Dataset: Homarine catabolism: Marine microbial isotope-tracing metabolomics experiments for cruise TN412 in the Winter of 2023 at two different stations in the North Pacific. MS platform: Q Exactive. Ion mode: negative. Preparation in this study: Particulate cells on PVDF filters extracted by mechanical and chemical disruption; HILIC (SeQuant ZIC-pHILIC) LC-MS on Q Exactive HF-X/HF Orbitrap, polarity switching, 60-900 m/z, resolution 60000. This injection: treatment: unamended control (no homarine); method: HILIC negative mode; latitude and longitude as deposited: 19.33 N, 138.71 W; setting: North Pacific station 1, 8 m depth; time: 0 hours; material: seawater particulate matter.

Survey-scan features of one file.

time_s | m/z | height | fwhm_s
760 | 307.968 | 6.5e4 | 15
760 | 300.979 | 3.6e4 | 18
761 | 92.049 | 1.2e5 | 118
761 | 212.877 | 3.9e4 | 5
761 | 393.020 | 2.9e4 | 6
762 | 465.009 | 6.4e4 | 12
763 | 212.132 | 5.2e4 | 94
763 | 165.040 | 3.9e4 | 12
763 | 379.116 | 2.7e4 | 11
763 | 99.044 | 2.7e4 | 11
764 | 83.024 | 1.6e5 | 6
764 | 91.029 | 1.1e5 | 11
764 | 399.037 | 1.0e5 | 8
764 | 231.023 | 8.6e4 | 9
764 | 353.028 | 4.3e4 | 7
765 | 506.099 | 6.1e4 | 5
765 | 373.940 | 5.2e4 | 15
765 | 181.014 | 9.4e4 | 12
765 | 241.996 | 6.3e4 | 13
765 | 61.004 | 6.2e4 | 46
765 | 528.080 | 5.9e4 | 6
765 | 186.025 | 4.3e4 | 10
765 | 505.002 | 3.4e4 | 8
766 | 194.997 | 7.7e4 | 7
766 | 226.018 | 3.7e4 | 7
766 | 143.034 | 3.5e4 | 8
767 | 169.030 | 8.9e4 | 13
767 | 202.003 | 6.8e4 | 19
767 | 143.070 | 3.2e4 | 5
768 | 313.985 | 1.5e5 | 17
768 | 61.027 | 8.3e4 | 38
769 | 61.036 | 8.8e4 | 38
769 | 131.082 | 5.1e4 | 7
769 | 174.088 | 4.2e4 | 6
770 | 131.034 | 1.8e5 | 13
770 | 107.035 | 1.8e5 | 7
770 | 83.024 | 1.6e5 | 4
770 | 109.040 | 1.5e5 | 13
770 | 284.268 | 4.7e4 | 18
771 | 61.017 | 1.2e5 | 9
771 | 211.277 | 3.8e4 | 25
772 | 339.037 | 7.1e4 | 8
772 | 193.071 | 4.6e4 | 11
772 | 95.975 | 4.2e4 | 50
772 | 328.925 | 3.7e4 | 20
772 | 177.040 | 3.0e4 | 6
773 | 339.905 | 3.5e4 | 18
774 | 134.046 | 3.9e4 | 14
774 | 354.879 | 2.7e4 | 7
775 | 161.045 | 1.0e5 | 26
775 | 61.027 | 7.6e4 | 11
775 | 361.019 | 4.3e4 | 8
775 | 167.057 | 3.3e4 | 7
776 | 312.902 | 4.5e4 | 20
776 | 120.971 | 3.6e4 | 6
776 | 168.049 | 3.4e4 | 9
776 | 173.957 | 3.4e4 | 17
778 | 259.976 | 9.9e4 | 9
778 | 88.039 | 8.7e4 | 13
778 | 115.003 | 4.9e4 | 17
778 | 154.011 | 1.9e5 | 10
778 | 194.004 | 1.2e5 | 10
778 | 299.969 | 5.8e4 | 8
778 | 93.017 | 3.8e4 | 14
778 | 212.016 | 3.5e4 | 11
780 | 146.024 | 4.0e4 | 79
780 | 133.032 | 4.0e4 | 11
780 | 170.996 | 3.8e4 | 9
780 | 365.941 | 3.5e4 | 9
781 | 194.939 | 3.8e4 | 20
782 | 341.109 | 3.7e4 | 4
783 | 206.046 | 3.6e4 | 19
784 | 113.023 | 3.7e4 | 11
785 | 167.057 | 2.6e4 | 11
786 | 159.029 | 5.6e4 | 20
786 | 350.870 | 4.9e4 | 6
786 | 440.861 | 2.5e4 | 4
787 | 120.971 | 3.1e4 | 9
788 | 61.017 | 7.2e4 | 11
788 | 291.895 | 4.6e4 | 7
789 | 91.021 | 2.2e5 | 156
789 | 61.115 | 1.9e5 | 36
789 | 181.014 | 5.2e4 | 13
789 | 284.268 | 3.9e4 | 40
789 | 99.044 | 2.7e4 | 8
790 | 146.965 | 9.6e4 | 89
790 | 143.070 | 2.9e4 | 5
792 | 135.970 | 4.1e4 | 77
792 | 288.887 | 4.7e4 | 13
792 | 250.947 | 3.6e4 | 21
792 | 128.034 | 3.0e4 | 12
793 | 239.140 | 2.8e4 | 7
795 | 61.017 | 7.8e4 | 9
797 | 85.028 | 7.7e4 | 69
798 | 61.115 | 1.9e5 | 7
798 | 140.965 | 7.4e4 | 13
798 | 272.019 | 3.8e4 | 16
798 | 211.277 | 3.6e4 | 23
799 | 350.870 | 5.8e4 | 6
800 | 65.013 | 6.6e4 | 30
800 | 377.983 | 3.4e4 | 21
800 | 172.970 | 2.8e4 | 14
801 | 204.913 | 6.9e4 | 117
801 | 154.959 | 3.7e4 | 7
801 | 170.996 | 3.6e4 | 19
801 | 250.948 | 3.6e4 | 16
801 | 440.861 | 3.3e4 | 13
801 | 272.923 | 3.0e4 | 4
802 | 165.019 | 1.6e5 | 12
802 | 129.018 | 7.0e4 | 22
802 | 314.886 | 4.5e4 | 22
802 | 120.971 | 3.1e4 | 9
803 | 74.993 | 9.4e4 | 144
803 | 103.039 | 3.2e4 | 7
803 | 194.952 | 2.6e4 | 8
805 | 116.927 | 7.2e4 | 31
805 | 212.017 | 4.9e4 | 108
805 | 434.843 | 4.8e4 | 21
805 | 151.039 | 4.2e4 | 29
805 | 99.008 | 3.6e4 | 6
805 | 61.037 | 3.6e4 | 7
806 | 154.995 | 1.2e5 | 7
806 | 61.027 | 7.8e4 | 34
806 | 328.925 | 4.7e4 | 21
806 | 300.954 | 2.8e4 | 7
806 | 89.023 | 1.3e5 | 11
806 | 226.922 | 3.1e4 | 9
807 | 312.012 | 5.2e4 | 79
807 | 86.024 | 4.1e4 | 16
807 | 96.987 | 2.9e4 | 17
808 | 83.024 | 1.6e5 | 4
808 | 214.081 | 1.5e5 | 23
808 | 91.029 | 8.3e4 | 7
808 | 65.013 | 7.0e4 | 23
808 | 167.057 | 3.5e4 | 20
809 | 61.002 | 1.2e5 | 12
810 | 196.935 | 3.7e4 | 6
810 | 272.019 | 3.7e4 | 9
811 | 61.004 | 5.4e4 | 7
811 | 112.998 | 2.2e4 | 8
812 | 61.027 | 7.5e4 | 8
812 | 224.930 | 2.9e4 | 9
813 | 339.904 | 3.3e4 | 14
814 | 159.029 | 5.2e4 | 17
815 | 61.115 | 2.0e5 | 30
815 | 177.040 | 1.6e5 | 11
815 | 145.013 | 1.2e5 | 8
815 | 101.023 | 9.8e4 | 92
816 | 61.017 | 8.2e4 | 9
816 | 128.034 | 3.8e4 | 6
816 | 196.935 | 3.4e4 | 5
817 | 157.011 | 4.4e4 | 19
817 | 71.013 | 4.1e4 | 10
817 | 376.860 | 3.2e4 | 8
817 | 148.025 | 2.9e4 | 10
818 | 434.843 | 4.7e4 | 23
818 | 161.008 | 3.9e4 | 8
818 | 377.983 | 3.5e4 | 6
819 | 328.925 | 3.9e4 | 16
819 | 101.980 | 2.6e4 | 6
820 | 170.027 | 3.6e4 | 9
821 | 61.027 | 7.8e4 | 18
821 | 96.987 | 3.1e4 | 8
822 | 310.878 | 5.4e4 | 59
823 | 180.957 | 1.1e5 | 124
824 | 167.057 | 3.2e4 | 6
825 | 210.059 | 1.1e5 | 30
825 | 61.017 | 7.5e4 | 16
825 | 290.902 | 2.5e4 | 7
825 | 112.998 | 2.3e4 | 8
826 | 214.080 | 1.7e5 | 86
826 | 95.975 | 5.1e4 | 48
826 | 170.996 | 3.1e4 | 13
826 | 194.939 | 2.5e4 | 14
827 | 61.003 | 8.4e4 | 10
827 | 212.876 | 4.4e4 | 7
827 | 284.268 | 4.3e4 | 23
827 | 339.904 | 4.3e4 | 14
828 | 328.879 | 1.2e5 | 119
828 | 300.979 | 4.9e4 | 68
828 | 135.970 | 3.5e4 | 19
828 | 272.019 | 3.0e4 | 13
829 | 61.027 | 6.7e4 | 12
829 | 211.277 | 3.8e4 | 7
829 | 196.935 | 3.8e4 | 21
829 | 224.930 | 3.7e4 | 11
831 | 171.138 | 4.7e4 | 34
832 | 113.023 | 3.4e4 | 9
832 | 194.952 | 2.9e4 | 8
833 | 141.001 | 1.0e5 | 86
833 | 350.870 | 4.7e4 | 51
833 | 163.024 | 4.7e4 | 16
833 | 354.879 | 3.3e4 | 8
834 | 131.034 | 1.0e5 | 9
834 | 129.055 | 4.1e4 | 53
834 | 197.006 | 3.4e4 | 7
835 | 246.930 | 1.0e5 | 83
835 | 226.923 | 3.7e4 | 23
835 | 86.024 | 3.6e4 | 6
837 | 272.922 | 2.4e4 | 6
